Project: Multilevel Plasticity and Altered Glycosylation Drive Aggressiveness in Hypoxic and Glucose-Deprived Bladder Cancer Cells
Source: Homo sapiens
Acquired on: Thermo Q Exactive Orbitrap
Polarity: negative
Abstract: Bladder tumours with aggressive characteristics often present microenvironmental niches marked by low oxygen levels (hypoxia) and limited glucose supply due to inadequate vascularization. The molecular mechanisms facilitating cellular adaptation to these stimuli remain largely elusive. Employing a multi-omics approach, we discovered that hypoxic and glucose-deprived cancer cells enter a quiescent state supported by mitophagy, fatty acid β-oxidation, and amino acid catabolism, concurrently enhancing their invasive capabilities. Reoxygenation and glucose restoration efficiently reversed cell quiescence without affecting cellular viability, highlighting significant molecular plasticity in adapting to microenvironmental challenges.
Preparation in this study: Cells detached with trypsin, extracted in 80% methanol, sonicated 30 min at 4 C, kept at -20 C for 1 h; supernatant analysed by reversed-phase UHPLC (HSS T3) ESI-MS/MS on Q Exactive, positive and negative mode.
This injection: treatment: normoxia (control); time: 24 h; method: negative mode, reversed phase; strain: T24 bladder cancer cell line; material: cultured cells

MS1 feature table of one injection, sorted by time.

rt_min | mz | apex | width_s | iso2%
11.56 | 161.010 | 1.7e5 | 50 | -
11.56 | 118.992 | 1.7e5 | 77 | -
11.56 | 98.948 | 1.4e5 | 46 | -
11.56 | 107.035 | 1.3e5 | 56 | -
11.56 | 177.016 | 1.1e5 | 42 | -
11.56 | 114.925 | 1.0e5 | 46 | -
11.56 | 244.986 | 9.7e4 | 65 | -
11.56 | 118.018 | 9.3e4 | 16 | -
11.56 | 176.010 | 8.8e4 | 42 | -
11.56 | 125.932 | 7.4e4 | 10 | -
11.56 | 188.032 | 6.1e4 | 41 | -
11.56 | 202.037 | 5.9e4 | 45 | -
11.56 | 128.009 | 5.5e4 | 29 | -
11.56 | 208.038 | 4.9e4 | 17 | -
11.56 | 96.008 | 4.5e4 | 7 | -
11.56 | 190.037 | 4.3e4 | 29 | -
11.58 | 403.308 | 6.6e5 | 5 | -
11.58 | 307.265 | 3.6e5 | 7 | -
11.58 | 200.021 | 2.4e5 | 33 | -
11.58 | 346.873 | 1.8e5 | 63 | -
11.58 | 223.985 | 1.6e5 | 49 | -
11.58 | 248.987 | 1.2e5 | 27 | -
11.58 | 151.014 | 1.1e5 | 34 | -
11.58 | 160.015 | 1.1e5 | 39 | -
11.58 | 128.996 | 8.6e4 | 13 | -
11.58 | 195.922 | 6.1e4 | 8 | -
11.58 | 217.849 | 5.7e4 | 83 | -
11.58 | 239.823 | 5.3e4 | 7 | -
11.58 | 97.933 | 4.3e4 | 14 | -
11.58 | 802.562 | 4.2e4 | 21 | -
11.60 | 369.879 | 2.3e5 | 27 | -
11.60 | 103.920 | 2.2e5 | 34 | -
11.60 | 118.022 | 1.5e5 | 13 | -
11.60 | 131.990 | 1.5e5 | 41 | -
11.60 | 141.932 | 1.3e5 | 25 | -
11.60 | 197.921 | 1.2e5 | 16 | -
11.60 | 182.874 | 1.2e5 | 41 | -
11.60 | 112.992 | 1.0e5 | 14 | -
11.60 | 175.026 | 8.5e4 | 43 | -
11.60 | 137.994 | 8.1e4 | 38 | -
11.60 | 125.936 | 8.1e4 | 14 | -
11.60 | 97.930 | 7.9e4 | 38 | -
11.60 | 94.015 | 7.2e4 | 41 | -
11.60 | 100.945 | 7.2e4 | 46 | -
11.60 | 251.009 | 6.9e4 | 20 | -
11.60 | 196.026 | 5.9e4 | 17 | -
11.60 | 156.031 | 5.8e4 | 45 | -
11.60 | 125.966 | 5.0e4 | 30 | -
11.60 | 209.022 | 4.9e4 | 16 | -
11.60 | 172.015 | 4.9e4 | 11 | -
11.60 | 73.969 | 4.2e4 | 10 | -
11.62 | 123.934 | 6.2e5 | 41 | -
11.62 | 145.015 | 4.5e5 | 38 | -
11.62 | 123.019 | 3.5e5 | 46 | -
11.62 | 85.998 | 3.3e5 | 45 | -
11.62 | 162.982 | 2.7e5 | 73 | -
11.62 | 269.249 | 2.5e5 | 5 | -
11.62 | 218.906 | 2.4e5 | 13 | -
11.62 | 144.020 | 2.4e5 | 21 | -
11.62 | 211.988 | 2.1e5 | 31 | -
11.62 | 85.003 | 1.8e5 | 47 | -
11.62 | 168.989 | 1.5e5 | 57 | -
11.62 | 136.985 | 1.2e5 | 27 | -
11.62 | 371.877 | 1.0e5 | 20 | -
11.62 | 152.009 | 9.7e4 | 31 | -
11.62 | 115.944 | 9.6e4 | 29 | -
11.62 | 101.923 | 9.6e4 | 30 | -
11.62 | 186.914 | 8.6e4 | 52 | -
11.62 | 110.975 | 8.0e4 | 64 | -
11.62 | 184.015 | 7.6e4 | 29 | -
11.62 | 188.935 | 7.0e4 | 75 | -
11.62 | 155.036 | 6.8e4 | 29 | -
11.62 | 163.026 | 6.5e4 | 83 | -
11.62 | 156.989 | 6.3e4 | 87 | -
11.62 | 131.915 | 5.4e4 | 25 | -
11.62 | 211.026 | 5.4e4 | 17 | -
11.62 | 107.939 | 5.0e4 | 12 | -
11.62 | 195.070 | 5.0e4 | 33 | -
11.65 | 107.024 | 6.6e5 | 64 | -
11.65 | 136.998 | 5.7e5 | 37 | -
11.65 | 121.003 | 5.6e5 | 28 | -
11.65 | 236.980 | 5.5e5 | 57 | -
11.65 | 117.020 | 5.2e5 | 70 | -
11.65 | 149.976 | 5.1e5 | 16 | -
11.65 | 133.999 | 4.2e5 | 31 | -
11.65 | 100.925 | 3.9e5 | 27 | -
11.65 | 112.998 | 3.9e5 | 68 | -
11.65 | 160.002 | 3.9e5 | 26 | -
11.65 | 119.012 | 3.6e5 | 27 | -
11.65 | 132.020 | 2.9e5 | 34 | -
11.65 | 176.021 | 2.7e5 | 37 | -
11.65 | 141.020 | 2.6e5 | 21 | -
11.65 | 170.010 | 2.5e5 | 14 | -
11.65 | 186.017 | 2.0e5 | 20 | -
11.65 | 252.073 | 2.0e5 | 16 | -
11.65 | 196.011 | 1.9e5 | 38 | -
11.65 | 191.892 | 1.8e5 | 34 | -
11.65 | 159.031 | 1.8e5 | 55 | -
11.65 | 141.002 | 1.5e5 | 37 | -
11.65 | 206.989 | 1.4e5 | 22 | -
